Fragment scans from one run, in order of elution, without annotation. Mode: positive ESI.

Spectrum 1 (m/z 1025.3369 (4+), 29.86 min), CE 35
质荷比	相对强度
392.133	0.22
683.366	0.23
725.149	0.24
734.400	0.10
767.432	0.46
788.697	0.39
820.137	0.16
828.376	0.30
845.453	0.51
861.398	0.26
863.481	0.77
894.224	0.67
896.255	0.57
899.650	0.17
942.849	0.76
982.344	0.86
991.389	0.65
1007.435	0.95
1089.370	0.15
1098.151	0.96
1107.672	0.40
1155.806	0.31
1198.468	0.25
1248.288	1.00
1348.950	0.28
1479.590	0.19
1535.920	0.22

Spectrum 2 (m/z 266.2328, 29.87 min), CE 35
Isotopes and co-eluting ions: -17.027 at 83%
质荷比	相对强度
138.123	0.03
166.076	0.11
167.087	0.05
174.122	0.09
175.128	0.04
194.812	0.03
201.984	0.62
222.102	0.06
223.091	0.03
230.083	0.03
237.918	1.00
239.041	0.05
248.183	0.08
249.045	0.49
257.211	0.05
257.829	0.04

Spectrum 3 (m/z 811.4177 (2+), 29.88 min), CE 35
质荷比	相对强度
665.769	0.04
666.447	0.15
680.217	0.49
681.101	0.17
722.755	0.15
723.437	0.05
727.776	0.04
728.531	0.04
736.762	1.00
737.491	0.39
788.490	0.23
793.646	0.15
794.364	0.03
802.458	0.03
995.452	0.04
1065.353	0.03
1066.487	0.05
1164.577	0.07
1165.551	0.18
1166.581	0.07
1221.696	0.04
1222.592	0.09
1223.579	0.04

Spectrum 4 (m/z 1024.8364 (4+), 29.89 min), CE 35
质荷比	相对强度
438.015	0.10
571.797	0.19
802.425	0.40
832.612	0.28
862.521	1.00
910.151	0.19
943.813	0.74
1001.448	0.41
1006.610	0.13
1051.692	0.20
1107.085	0.71
1187.377	0.53
1248.991	0.35
1350.443	0.20

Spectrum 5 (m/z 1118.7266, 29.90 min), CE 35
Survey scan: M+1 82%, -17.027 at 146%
质荷比	相对强度
324.399	0.28
520.565	0.13
730.306	0.22
776.930	0.32
809.718	1.00
867.403	0.13
956.521	0.44
1022.666	0.52
1100.743	0.36

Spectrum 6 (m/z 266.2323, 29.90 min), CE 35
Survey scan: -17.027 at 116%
质荷比	相对强度
138.099	0.03
166.119	0.08
167.117	0.07
173.961	0.09
202.055	0.60
222.231	0.04
223.041	0.04
237.990	1.00
249.218	0.37

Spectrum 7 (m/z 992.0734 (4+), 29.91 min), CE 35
质荷比	相对强度
487.976	0.09
601.912	0.06
715.198	0.33
716.443	0.06
784.323	0.05
813.146	0.05
869.286	0.05
875.881	0.06
902.533	0.19
904.485	0.04
910.206	0.06
918.722	0.06
919.495	0.04
923.391	0.05
932.347	0.06
932.982	0.03
935.734	0.05
1048.326	0.05
1064.213	0.42
1083.706	1.00
1084.983	0.06
1113.818	0.38
1121.358	0.12
1122.619	0.06
1159.305	0.30
1170.275	0.21
1198.455	0.22
1199.234	0.13
1258.304	0.05
1353.415	0.21

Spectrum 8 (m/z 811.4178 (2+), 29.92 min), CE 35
质荷比	相对强度
666.244	0.15
666.948	0.04
680.189	0.52
680.979	0.13
722.746	0.14
723.374	0.09
736.785	1.00
737.506	0.43
788.317	0.15
789.175	0.10
793.751	0.11
802.328	0.04
994.459	0.03
995.562	0.03
1065.413	0.06
1066.564	0.07
1164.542	0.07
1165.540	0.21
1166.608	0.05
1222.501	0.09
1223.867	0.03

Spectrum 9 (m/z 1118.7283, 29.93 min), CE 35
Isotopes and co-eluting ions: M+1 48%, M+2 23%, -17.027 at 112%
质荷比	相对强度
836.297	0.24
840.563	0.60
871.797	0.29
938.358	0.54
956.621	1.00
1004.444	0.52
1020.034	0.25

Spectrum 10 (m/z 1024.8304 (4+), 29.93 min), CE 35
质荷比	相对强度
396.320	0.32
461.500	0.23
485.042	0.26
568.184	0.40
645.835	0.24
656.226	0.26
734.480	0.42
735.983	0.26
742.578	0.52
813.284	0.41
815.708	0.23
826.315	0.96
830.408	0.29
844.009	0.47
862.779	0.84
942.846	0.49
1006.239	0.69
1007.295	0.42
1087.706	0.14
1127.159	0.24
1299.379	0.48
1305.441	1.00
1405.610	0.46

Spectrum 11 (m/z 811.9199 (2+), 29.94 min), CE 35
质荷比	相对强度
665.743	0.05
666.664	0.13
667.483	0.04
680.572	0.61
681.432	0.09
723.334	0.13
724.079	0.03
728.602	0.06
736.701	0.29
737.435	1.00
738.435	0.05
788.810	0.19
789.583	0.07
794.181	0.13
794.910	0.04
802.561	0.06
1065.440	0.03
1066.425	0.05
1067.436	0.06
1164.478	0.04
1165.612	0.11
1166.519	0.14
1167.480	0.04
1222.570	0.05
1223.610	0.06

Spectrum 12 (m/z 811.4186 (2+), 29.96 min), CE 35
质荷比	相对强度
666.313	0.09
666.974	0.04
680.266	0.37
681.000	0.15
722.920	0.14
728.185	0.06
736.321	0.10
737.042	1.00
788.300	0.14
788.955	0.07
793.561	0.10
1065.465	0.05
1066.422	0.06
1164.644	0.09
1165.558	0.13
1166.621	0.06
1222.467	0.08

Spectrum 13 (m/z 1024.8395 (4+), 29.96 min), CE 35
质荷比	相对强度
670.267	0.43
775.927	0.26
787.432	0.67
804.598	0.22
862.553	0.23
863.599	0.32
878.391	0.08
920.587	0.30
943.444	0.86
945.565	0.09
1008.601	0.20
1248.462	0.39
1249.639	0.61
1336.348	1.00
1356.669	0.52
1472.601	0.26

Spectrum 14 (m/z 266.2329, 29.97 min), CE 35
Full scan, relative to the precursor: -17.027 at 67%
质荷比	相对强度
166.039	0.14
167.108	0.09
173.979	0.06
194.970	0.04
202.029	0.50
203.043	0.06
222.235	0.04
223.121	0.07
238.001	1.00
249.200	0.08
258.144	0.04

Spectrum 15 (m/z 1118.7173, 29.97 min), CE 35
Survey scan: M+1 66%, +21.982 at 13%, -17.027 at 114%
质荷比	相对强度
672.351	0.25
685.531	0.26
758.283	0.28
836.582	0.08
956.274	1.00
1014.505	0.12
1100.387	0.45

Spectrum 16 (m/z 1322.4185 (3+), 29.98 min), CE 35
质荷比	相对强度
584.275	0.03
715.102	0.15
1089.866	0.12
1189.903	0.09
1353.719	0.05
1402.794	0.13
1403.520	0.03
1476.135	0.09
1476.739	0.18
1624.653	0.36
1625.431	1.00
1681.808	0.05
1739.010	0.03

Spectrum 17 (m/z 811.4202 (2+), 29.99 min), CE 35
质荷比	相对强度
666.275	0.12
667.018	0.04
680.261	0.52
681.014	0.16
722.808	0.14
723.557	0.04
728.171	0.06
736.782	1.00
737.464	0.45
788.512	0.33
793.738	0.14
994.433	0.04
995.324	0.03
1065.509	0.07
1066.457	0.10
1164.518	0.11
1165.525	0.19
1166.521	0.07
1221.420	0.03
1222.554	0.11
1223.675	0.03

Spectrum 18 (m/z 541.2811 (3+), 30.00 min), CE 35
质荷比	相对强度
491.350	0.12
497.943	0.04
509.831	0.08
525.764	0.05
680.016	0.05
736.574	1.00

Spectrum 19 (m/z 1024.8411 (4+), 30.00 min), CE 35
质荷比	相对强度
374.739	0.18
569.158	0.68
664.830	0.19
701.362	0.24
712.687	0.13
716.302	0.18
731.453	0.15
841.504	0.30
845.431	0.14
863.443	1.00
865.782	0.50
922.924	0.86
931.587	0.20
942.984	0.27
943.641	0.18
971.429	0.39
1000.035	0.13
1007.546	0.08
1126.935	0.79
1202.934	0.32
1248.380	0.53
1249.699	0.50
1270.811	0.29
1319.294	0.21
1348.746	0.79
1396.940	0.09
1482.812	0.16

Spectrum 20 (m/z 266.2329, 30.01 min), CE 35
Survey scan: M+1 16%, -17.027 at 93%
质荷比	相对强度
166.106	0.08
167.061	0.12
174.153	0.08
175.133	0.03
195.085	0.04
202.094	0.76
223.135	0.06
230.212	0.03
238.077	1.00
239.127	0.03
249.094	0.50
258.061	0.04

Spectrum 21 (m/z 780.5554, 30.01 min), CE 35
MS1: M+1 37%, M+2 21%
质荷比	相对强度
317.123	0.10
347.108	0.17
379.224	0.09
396.066	0.07
406.150	0.05
431.348	0.05
449.349	0.18
451.326	0.11
455.359	0.23
470.149	0.09
471.857	0.16
490.179	0.07
518.350	0.13
554.205	1.00
556.279	0.17
568.116	0.10
569.204	0.06
582.426	0.06
586.192	0.10
595.054	0.11
615.261	0.19
618.264	0.22
655.342	0.07
662.532	0.05
672.441	0.29
679.566	0.14
697.370	0.73
710.069	0.05
711.251	0.23
720.454	0.13
721.364	0.13
730.437	0.08
743.077	0.16
745.246	0.07
762.395	0.49
763.473	0.11

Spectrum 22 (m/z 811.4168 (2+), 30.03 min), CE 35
质荷比	相对强度
666.209	0.13
666.958	0.05
671.484	0.04
680.243	0.48
680.989	0.14
722.855	0.15
723.542	0.07
728.113	0.09
736.755	1.00
737.481	0.34
788.373	0.21
789.073	0.08
793.300	0.09
794.081	0.08
802.034	0.04
995.449	0.03
1065.582	0.04
1066.462	0.08
1164.578	0.10
1165.526	0.19
1166.594	0.08
1221.533	0.03
1222.487	0.10

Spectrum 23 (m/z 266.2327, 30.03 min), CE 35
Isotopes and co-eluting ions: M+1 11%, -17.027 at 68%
质荷比	相对强度
138.073	0.04
165.985	0.14
167.100	0.05
174.087	0.09
202.075	0.66
203.081	0.03
222.238	0.06
223.111	0.06
237.973	1.00
248.089	0.06
249.059	0.39

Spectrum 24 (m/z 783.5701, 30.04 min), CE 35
质荷比	相对强度
399.271	0.05
408.851	0.12
449.278	0.07
471.831	0.61
476.535	0.12
489.164	0.16
502.558	0.75
503.374	0.90
512.155	0.04
520.313	0.07
521.582	0.06
542.199	0.21
553.847	0.46
559.714	0.20
569.150	0.11
571.088	0.08
597.475	0.23
603.476	0.06
621.309	0.08
626.911	0.07
642.299	0.06
649.010	0.08
695.569	0.10
698.890	0.07
700.843	0.11
708.789	0.27
723.753	0.22
724.764	0.05
729.355	0.07
738.780	0.25
747.585	0.05
765.355	1.00

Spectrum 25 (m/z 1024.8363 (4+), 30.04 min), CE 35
质荷比	相对强度
622.015	0.21
682.015	0.09
793.672	0.12
812.524	0.10
862.632	0.06
878.379	0.05
940.364	0.04
1000.607	0.08
1006.353	0.06
1007.526	0.09
1048.638	0.10
1197.574	1.00
1222.252	0.10
1239.603	0.16

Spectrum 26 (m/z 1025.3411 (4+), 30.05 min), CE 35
质荷比	相对强度
550.014	0.20
631.227	0.12
741.454	0.18
801.577	0.27
824.427	0.13
862.081	0.12
878.498	0.06
942.320	0.10
978.805	0.25
1048.976	0.27
1050.823	0.54
1104.705	0.37
1127.268	0.23
1171.580	0.23
1198.269	0.35
1199.393	0.13
1248.717	1.00

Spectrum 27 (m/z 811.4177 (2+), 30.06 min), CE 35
质荷比	相对强度
666.392	0.12
679.925	0.10
680.526	0.39
681.442	0.04
722.904	0.12
728.191	0.05
736.923	1.00
737.909	0.04
788.483	0.22
793.721	0.12
794.613	0.04
802.016	0.05
995.418	0.04
1065.392	0.04
1066.473	0.07
1164.611	0.09
1165.542	0.14
1166.506	0.05
1221.595	0.03
1222.542	0.07

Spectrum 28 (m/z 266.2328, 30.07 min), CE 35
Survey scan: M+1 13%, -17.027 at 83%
质荷比	相对强度
166.079	0.12
167.119	0.07
174.099	0.06
202.052	0.54
222.212	0.04
238.046	1.00
248.214	0.05
249.187	0.12
251.082	0.04

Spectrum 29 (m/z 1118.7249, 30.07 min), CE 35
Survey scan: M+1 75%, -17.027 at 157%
质荷比	相对强度
485.309	0.40
509.490	0.68
780.528	0.12
845.432	0.30
955.975	1.00
1064.134	0.48
1087.618	0.66
1100.516	0.88

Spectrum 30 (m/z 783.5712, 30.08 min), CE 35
质荷比	相对强度
310.766	0.09
450.473	0.09
457.368	0.07
459.087	0.13
471.457	0.13
473.578	0.05
503.450	0.25
520.233	0.28
521.417	0.98
560.361	0.13
584.587	0.13
600.329	0.04
603.431	0.07
615.870	0.51
621.466	0.29
626.280	0.37
642.149	0.13
643.663	0.20
644.804	0.24
647.145	0.09
661.013	0.26
667.052	0.49
668.234	0.16
706.760	0.23
708.023	0.37
714.558	0.52
716.126	0.26
725.188	0.07
742.763	0.62
744.543	0.22
751.159	0.15
765.452	1.00

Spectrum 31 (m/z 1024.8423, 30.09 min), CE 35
质荷比	相对强度
585.760	0.40
731.260	0.28
766.657	0.10
806.060	0.42
878.720	0.16
892.468	1.00
906.808	0.21
974.284	0.12
981.500	0.13
983.545	0.49
988.392	0.17
999.012	0.32
1000.587	0.33
1006.186	0.10
1007.372	0.28
1008.070	0.41

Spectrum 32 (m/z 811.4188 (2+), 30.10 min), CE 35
质荷比	相对强度
666.275	0.15
680.255	0.48
681.004	0.14
722.943	0.16
727.741	0.04
728.552	0.05
736.803	1.00
737.449	0.34
788.534	0.20
793.299	0.06
794.144	0.05
802.094	0.03
994.332	0.03
995.504	0.05
1065.508	0.04
1066.535	0.07
1164.521	0.10
1165.530	0.17
1166.550	0.06
1222.577	0.07

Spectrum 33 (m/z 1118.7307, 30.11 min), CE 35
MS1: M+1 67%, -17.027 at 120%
质荷比	相对强度
447.450	0.13
533.453	0.17
794.210	0.34
798.878	0.41
956.313	0.40
984.532	0.24
1028.461	0.29
1100.557	1.00

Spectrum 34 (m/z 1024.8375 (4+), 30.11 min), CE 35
质荷比	相对强度
635.218	0.25
652.448	0.15
668.330	0.42
844.617	0.18
852.199	0.36
853.253	0.44
890.372	0.33
893.893	0.43
970.611	0.43
993.700	0.12
996.979	0.57
1155.123	1.00

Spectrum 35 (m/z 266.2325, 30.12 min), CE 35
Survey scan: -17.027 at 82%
质荷比	相对强度
166.000	0.11
167.015	0.07
174.021	0.08
195.139	0.04
201.947	0.52
203.092	0.04
222.047	0.05
222.972	0.03
238.057	1.00
249.206	0.40
257.277	0.06

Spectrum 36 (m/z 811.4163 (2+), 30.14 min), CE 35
质荷比	相对强度
666.441	0.11
680.263	0.33
681.002	0.12
722.776	0.10
723.619	0.03
728.091	0.04
736.956	1.00
737.948	0.04
788.461	0.18
793.227	0.03
794.034	0.05
802.280	0.04
1066.564	0.07
1164.634	0.09
1165.548	0.12
1166.514	0.04
1222.587	0.07

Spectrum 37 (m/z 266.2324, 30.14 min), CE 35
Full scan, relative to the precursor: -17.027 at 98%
质荷比	相对强度
137.986	0.03
166.053	0.11
167.018	0.04
174.097	0.06
202.071	0.49
222.164	0.07
223.010	0.06
238.033	1.00
248.989	0.59

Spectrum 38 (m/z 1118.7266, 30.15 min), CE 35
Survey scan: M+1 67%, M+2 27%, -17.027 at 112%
质荷比	相对强度
392.895	0.95
665.052	0.65
666.297	0.24
954.965	0.19
972.609	1.00
1055.967	0.97
1100.619	0.83

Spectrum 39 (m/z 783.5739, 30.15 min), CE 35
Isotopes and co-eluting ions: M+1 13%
质荷比	相对强度
241.281	0.32
391.846	0.42
415.154	0.18
419.259	0.28
434.896	0.31
455.105	0.18
477.742	0.14
502.195	0.70
503.559	0.49
505.361	0.15
509.970	0.38
520.167	0.22
521.296	0.56
543.821	0.47
578.628	0.16
599.940	0.53
631.916	0.18
645.077	0.31
649.446	0.21
665.728	0.30
679.433	0.25
686.809	0.41
687.822	0.23
697.225	0.16
702.645	0.48
708.918	0.75
710.240	0.16
717.377	0.17
725.747	0.14
738.905	0.52
742.250	0.53
746.995	0.37
751.137	0.21
757.476	0.35
761.308	0.52
765.394	1.00

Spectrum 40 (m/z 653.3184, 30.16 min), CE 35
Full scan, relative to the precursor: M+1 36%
质荷比	相对强度
191.240	0.04
209.125	0.12
234.961	0.05
263.299	0.04
283.167	0.58
305.249	0.04
311.300	0.14
317.160	0.04
353.304	0.14
371.260	0.12
381.107	0.06
382.341	0.03
391.197	0.05
409.223	0.08
427.160	0.36
431.398	0.03
441.457	0.08
459.185	0.04
491.369	0.24
509.362	0.32
535.821	0.04
561.906	0.06
571.920	0.04
581.616	0.05
593.485	0.10
594.155	0.03
609.344	0.03
617.239	0.11
623.893	0.06
635.298	1.00

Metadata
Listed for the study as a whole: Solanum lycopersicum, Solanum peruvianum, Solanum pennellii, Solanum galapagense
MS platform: LTQ-FT (Thermo Fisher Scientific)
Sample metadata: organism: Solanum pennellii; tissue: fruit; cultivar: LA0716
Data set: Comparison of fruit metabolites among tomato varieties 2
